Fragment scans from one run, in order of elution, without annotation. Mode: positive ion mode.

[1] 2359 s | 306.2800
DOMINANT (above 50% of base peak): 288.332
INTERMEDIATE (10-50%): 157.145	175.031	187.229	194.157	209.138	220.194	246.178	247.883	253.183	263.275	270.921	289.328
MINOR (below 10%): 270.207

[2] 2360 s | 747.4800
DOMINANT (above 50% of base peak): 613.055	730.815	739.074
INTERMEDIATE (10-50%): 355.862	378.106	387.944	400.267	422.112	538.358	554.512	618.237	703.361	717.179	729.895

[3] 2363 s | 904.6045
DOMINANT (above 50% of base peak): 623.660	859.677	887.750
INTERMEDIATE (10-50%): 221.116	284.258	341.376	572.578	621.534	637.340	672.522	774.711	809.306	813.699	877.259

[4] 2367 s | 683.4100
DOMINANT (above 50% of base peak): 638.350
INTERMEDIATE (10-50%): 353.190	354.194	582.288
MINOR (below 10%): 526.224	581.284	637.347

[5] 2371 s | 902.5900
DOMINANT (above 50% of base peak): 311.206	603.639	784.364	824.325
INTERMEDIATE (10-50%): 618.436	619.493	621.402	632.526	689.411	690.304	768.249	783.395	808.384	885.664

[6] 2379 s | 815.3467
DOMINANT (above 50% of base peak): 194.943
INTERMEDIATE (10-50%): 797.628
MINOR (below 10%): 219.057	359.191	453.075	509.306	545.434	630.692	634.157	637.138	657.913	729.795	779.577	798.607

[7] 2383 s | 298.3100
DOMINANT (above 50% of base peak): 244.244	281.198
INTERMEDIATE (10-50%): 212.171	243.103	252.936	255.310	266.330	280.274
MINOR (below 10%): 111.134	124.119	165.212	211.171	226.178	262.218

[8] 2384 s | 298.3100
DOMINANT (above 50% of base peak): 244.310	263.307	281.226
INTERMEDIATE (10-50%): 212.261	242.183	243.283	253.003
MINOR (below 10%): 198.140	227.170	229.860	245.307	257.273	262.244	271.201

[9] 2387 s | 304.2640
DOMINANT (above 50% of base peak): 304.265
INTERMEDIATE (10-50%): 286.182	287.215
MINOR (below 10%): 121.046	122.010	123.120	190.244	191.154	215.064	225.027	226.104	246.035	268.191	285.285

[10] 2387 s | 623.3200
DOMINANT (above 50% of base peak): 623.322
INTERMEDIATE (10-50%): 434.160
MINOR (below 10%): 147.118	148.121	189.165	239.049	244.999	295.112	296.115	377.094	378.097	379.100	433.157	435.163

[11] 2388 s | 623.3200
DOMINANT (above 50% of base peak): 567.284
INTERMEDIATE (10-50%): 417.189	433.200	434.192	435.192	510.241	511.248	566.335
MINOR (below 10%): 271.256	272.218	273.184	335.213	336.282	337.212

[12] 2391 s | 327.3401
DOMINANT (above 50% of base peak): 98.985	137.024	215.072
INTERMEDIATE (10-50%): 105.034
MINOR (below 10%): 95.086	97.102	109.102	153.071	174.993	209.068	216.076	233.038	249.150	251.049

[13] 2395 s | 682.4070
DOMINANT (above 50% of base peak): 637.347
INTERMEDIATE (10-50%): 353.190	581.285
MINOR (below 10%): 525.221

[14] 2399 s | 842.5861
DOMINANT (above 50% of base peak): 824.720	825.648
INTERMEDIATE (10-50%): 174.991	621.706	650.428	685.314	689.561	713.215	749.872	782.858	783.698	799.477	812.266	831.351

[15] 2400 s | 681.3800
DOMINANT (above 50% of base peak): 622.376
INTERMEDIATE (10-50%): 195.066	398.430	546.881	621.378	637.402	645.223	663.277	673.064
MINOR (below 10%): 552.644	596.998	608.372	619.878	649.068

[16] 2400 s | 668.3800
DOMINANT (above 50% of base peak): 623.322
INTERMEDIATE (10-50%): 223.054	280.120	434.160	435.163	454.128	455.132	510.193	511.194	622.316
MINOR (below 10%): 224.057	279.117	433.158	567.259

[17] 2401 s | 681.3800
DOMINANT (above 50% of base peak): 622.252
INTERMEDIATE (10-50%): 398.256	621.369	623.335	637.738	663.354	664.832	672.993
MINOR (below 10%): 311.262	566.226	612.441	628.172	636.630	649.245

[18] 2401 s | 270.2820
DOMINANT (above 50% of base peak): 270.281
INTERMEDIATE (10-50%): 158.155

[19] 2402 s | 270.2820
DOMINANT (above 50% of base peak): 158.095
INTERMEDIATE (10-50%): 159.100	228.236	252.132	253.227
MINOR (below 10%): 57.085	165.080	180.191	197.145	199.235	200.233	210.074	215.180	229.053

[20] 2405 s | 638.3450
DOMINANT (above 50% of base peak): 353.190	354.194	582.227	582.301
INTERMEDIATE (10-50%): 165.032	241.064	297.127	393.089	394.092	526.172	526.237	581.292
MINOR (below 10%): 298.130	525.235

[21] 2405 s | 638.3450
DOMINANT (above 50% of base peak): 582.292
INTERMEDIATE (10-50%): 581.277	621.307
MINOR (below 10%): 353.190	354.140	526.207	583.317

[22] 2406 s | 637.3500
DOMINANT (above 50% of base peak): 165.032	353.190
INTERMEDIATE (10-50%): 147.118	241.064	297.127	337.026	393.089	525.173	525.237	581.227	581.300
MINOR (below 10%): 229.101	239.085	469.119

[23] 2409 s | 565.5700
DOMINANT (above 50% of base peak): 509.148
INTERMEDIATE (10-50%): 282.258	284.248	335.146
MINOR (below 10%): 215.118	241.229	271.161	279.042	453.184	509.961	547.707

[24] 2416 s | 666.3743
DOMINANT (above 50% of base peak): 621.315
INTERMEDIATE (10-50%): 335.180	509.189	565.252
MINOR (below 10%): 215.145	223.054	271.208	279.116	433.158	453.126

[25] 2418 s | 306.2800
DOMINANT (above 50% of base peak): 289.180
INTERMEDIATE (10-50%): 126.918	135.150	138.162	151.111	166.123	179.147	189.153	192.173	235.137	236.189	249.930	261.243	278.300

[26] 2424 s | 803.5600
DOMINANT (above 50% of base peak): 219.214	220.208
INTERMEDIATE (10-50%): 221.236	730.543	747.408	785.867	786.514
MINOR (below 10%): 203.151	472.368	561.057	718.283	729.455	761.440	784.651

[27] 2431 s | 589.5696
DOMINANT (above 50% of base peak): 306.245
INTERMEDIATE (10-50%): 371.184	449.011	517.516	522.697	526.395	530.749	531.474	543.523	559.113	571.562	572.537	573.475	580.498

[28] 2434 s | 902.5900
DOMINANT (above 50% of base peak): 311.237	768.169
INTERMEDIATE (10-50%): 603.712	769.632	845.145	885.517
MINOR (below 10%): 265.108	369.326	461.463	717.733	846.308	866.634	867.818	884.434

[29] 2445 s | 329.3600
DOMINANT (above 50% of base peak): 98.985
INTERMEDIATE (10-50%): 195.037	268.266	329.363
MINOR (below 10%): 97.102	116.969	174.993	176.990	184.208	185.211	268.950

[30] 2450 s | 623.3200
DOMINANT (above 50% of base peak): 623.322
INTERMEDIATE (10-50%): 434.160
MINOR (below 10%): 147.118	148.121	189.165	190.168	245.000	295.113	296.115	377.094	378.097	379.099	433.157	435.163

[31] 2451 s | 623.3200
DOMINANT (above 50% of base peak): 567.292	623.323
INTERMEDIATE (10-50%): 336.185	417.149	433.172	434.159	435.173	510.225	511.213	566.359
MINOR (below 10%): 272.175	273.203	337.142	454.140

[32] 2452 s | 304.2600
DOMINANT (above 50% of base peak): 268.169	286.165	287.227
INTERMEDIATE (10-50%): 148.093	163.133	205.839	214.228	226.178	227.153	246.307	247.248	274.258	276.091	277.268

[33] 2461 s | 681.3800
DOMINANT (above 50% of base peak): 672.979
INTERMEDIATE (10-50%): 537.913	546.954	621.596	622.374	628.978	651.013
MINOR (below 10%): 356.073	377.916	385.394	397.386	443.707	472.050	663.518

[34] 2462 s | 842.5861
DOMINANT (above 50% of base peak): 504.028	544.246	559.790	618.936	753.327	757.502	794.382	824.599	825.471
INTERMEDIATE (10-50%): 662.510	680.272	731.440	770.275	787.357

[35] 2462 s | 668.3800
DOMINANT (above 50% of base peak): 623.322
INTERMEDIATE (10-50%): 223.053	224.057	280.120	434.161	435.165	455.132	510.194	511.195	622.317
MINOR (below 10%): 272.211	279.117	433.157	454.129

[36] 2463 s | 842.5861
DOMINANT (above 50% of base peak): 753.285	757.871	781.349	787.478	798.847	824.476	825.387
INTERMEDIATE (10-50%): 311.310	533.365	557.384	681.832	782.547	807.586	826.251

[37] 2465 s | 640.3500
DOMINANT (above 50% of base peak): 584.255	623.443
INTERMEDIATE (10-50%): 583.321	622.531
MINOR (below 10%): 257.259	433.272	434.321	443.315	555.931	577.463	579.903	605.007	605.651	621.511

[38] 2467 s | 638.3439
DOMINANT (above 50% of base peak): 582.247
INTERMEDIATE (10-50%): 353.190	354.194	526.185	581.242
MINOR (below 10%): 133.087	165.033	337.026	338.030	393.088	394.091	525.181	582.333

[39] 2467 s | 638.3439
DOMINANT (above 50% of base peak): 582.304
INTERMEDIATE (10-50%): 581.367	621.403
MINOR (below 10%): 353.273	526.250	583.377	629.763

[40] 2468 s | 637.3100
DOMINANT (above 50% of base peak): 581.244
INTERMEDIATE (10-50%): 337.026	353.190	393.090	525.182
MINOR (below 10%): 147.118	165.032	239.049	297.128	469.121	581.329

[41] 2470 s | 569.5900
DOMINANT (above 50% of base peak): 285.255	286.280
INTERMEDIATE (10-50%): 284.242
MINOR (below 10%): 513.175	551.566	552.503

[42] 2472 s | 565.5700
DOMINANT (above 50% of base peak): 282.299	509.179
INTERMEDIATE (10-50%): 271.204	284.277	335.121
MINOR (below 10%): 215.115	241.110	265.306	281.303	299.316	309.223	453.079	510.266	547.597

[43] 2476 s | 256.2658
DOMINANT (above 50% of base peak): 228.185	238.167	239.174
INTERMEDIATE (10-50%): 114.031	144.172	180.067	186.219	196.106	200.244	213.169	220.122	221.196	223.277
MINOR (below 10%): 137.126

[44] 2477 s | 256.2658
DOMINANT (above 50% of base peak): 238.165
INTERMEDIATE (10-50%): 126.084	137.023	169.008	172.188	181.097	184.152	194.152	196.145	197.164	200.166	220.159	224.202	239.089

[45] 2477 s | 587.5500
DOMINANT (above 50% of base peak): 303.270	303.772	445.417
INTERMEDIATE (10-50%): 304.273	444.914	445.918	587.555
MINOR (below 10%): 111.907	186.072	312.276	312.776	383.284	401.482	483.486

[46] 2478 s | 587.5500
DOMINANT (above 50% of base peak): 445.263
INTERMEDIATE (10-50%): 445.952
MINOR (below 10%): 530.371	531.423	569.507	570.383

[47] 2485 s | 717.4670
DOMINANT (above 50% of base peak): 700.455
INTERMEDIATE (10-50%): 644.372	699.776
MINOR (below 10%): 191.109	410.211	532.153	588.340	643.359	661.478	698.757	701.211	717.470

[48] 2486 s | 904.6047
DOMINANT (above 50% of base peak): 621.516
INTERMEDIATE (10-50%): 565.339	620.455	841.613
MINOR (below 10%): 605.715	617.389

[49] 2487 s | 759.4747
DOMINANT (above 50% of base peak): 184.075
INTERMEDIATE (10-50%): 314.308
MINOR (below 10%): 94.991	106.035	120.083	125.002	185.079	219.176	242.239	325.324	346.412	360.029	519.698	726.728

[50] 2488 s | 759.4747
DOMINANT (above 50% of base peak): 524.300
INTERMEDIATE (10-50%): 184.078	217.252	219.147	281.159	468.267	504.181	629.769	630.455	686.511	741.509	742.526
MINOR (below 10%): 723.692	749.625

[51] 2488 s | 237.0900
DOMINANT (above 50% of base peak): 116.969	195.038
INTERMEDIATE (10-50%): 134.980
MINOR (below 10%): 152.990

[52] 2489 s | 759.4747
DOMINANT (above 50% of base peak): 524.296	630.432
INTERMEDIATE (10-50%): 184.086	219.177	281.104	468.299	617.643	618.893	629.685	640.389	686.428	741.643	742.519
MINOR (below 10%): 724.608

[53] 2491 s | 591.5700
DOMINANT (above 50% of base peak): 308.294	573.563
INTERMEDIATE (10-50%): 306.365	307.300	310.309	325.281	449.313	450.410	519.230	531.368	535.539	555.403	559.491	574.484

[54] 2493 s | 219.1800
DOMINANT (above 50% of base peak): 219.176
INTERMEDIATE (10-50%): 141.002
MINOR (below 10%): 95.050	105.046	203.144

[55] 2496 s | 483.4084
DOMINANT (above 50% of base peak): 411.355
INTERMEDIATE (10-50%): 393.343	465.403
MINOR (below 10%): 339.260

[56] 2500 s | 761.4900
DOMINANT (above 50% of base peak): 219.101
INTERMEDIATE (10-50%): 184.089	632.019	688.445	698.556	743.600	744.547
MINOR (below 10%): 478.381	555.256	576.334	701.823	718.935	730.291	739.683

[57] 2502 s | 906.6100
DOMINANT (above 50% of base peak): 623.634
INTERMEDIATE (10-50%): 622.677	764.625	817.285
MINOR (below 10%): 294.957	355.196	476.371	607.869	625.540	663.797	687.468	870.682	888.783	889.767

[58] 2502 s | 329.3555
DOMINANT (above 50% of base peak): 98.985
INTERMEDIATE (10-50%): 174.993	195.038	268.266	329.358
MINOR (below 10%): 100.933	136.067	138.066	173.832	176.991	194.992	197.029	214.075	221.230

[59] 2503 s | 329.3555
DOMINANT (above 50% of base peak): 252.995
INTERMEDIATE (10-50%): 251.055	268.230	311.213
MINOR (below 10%): 137.142	175.067	177.119	195.214	201.163	231.268	241.200	253.876	269.144	287.144

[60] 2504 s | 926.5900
DOMINANT (above 50% of base peak): 643.479
INTERMEDIATE (10-50%): 629.900	668.531	806.661	894.763	908.847
MINOR (below 10%): 291.195	367.296	483.418	628.542	642.668	868.474	890.818	898.380

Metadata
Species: Mus musculus
Mass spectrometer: LTQ Orbitrap Velos
Preparation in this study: Lipid extraction from about 2x10^5 dendritic cells; LC-MS in positive ion mode on an LTQ Orbitrap Velos.
Method: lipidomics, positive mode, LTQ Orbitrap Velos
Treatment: mock inoculum
Material: dendritic cells
Time: 4 h
Dataset: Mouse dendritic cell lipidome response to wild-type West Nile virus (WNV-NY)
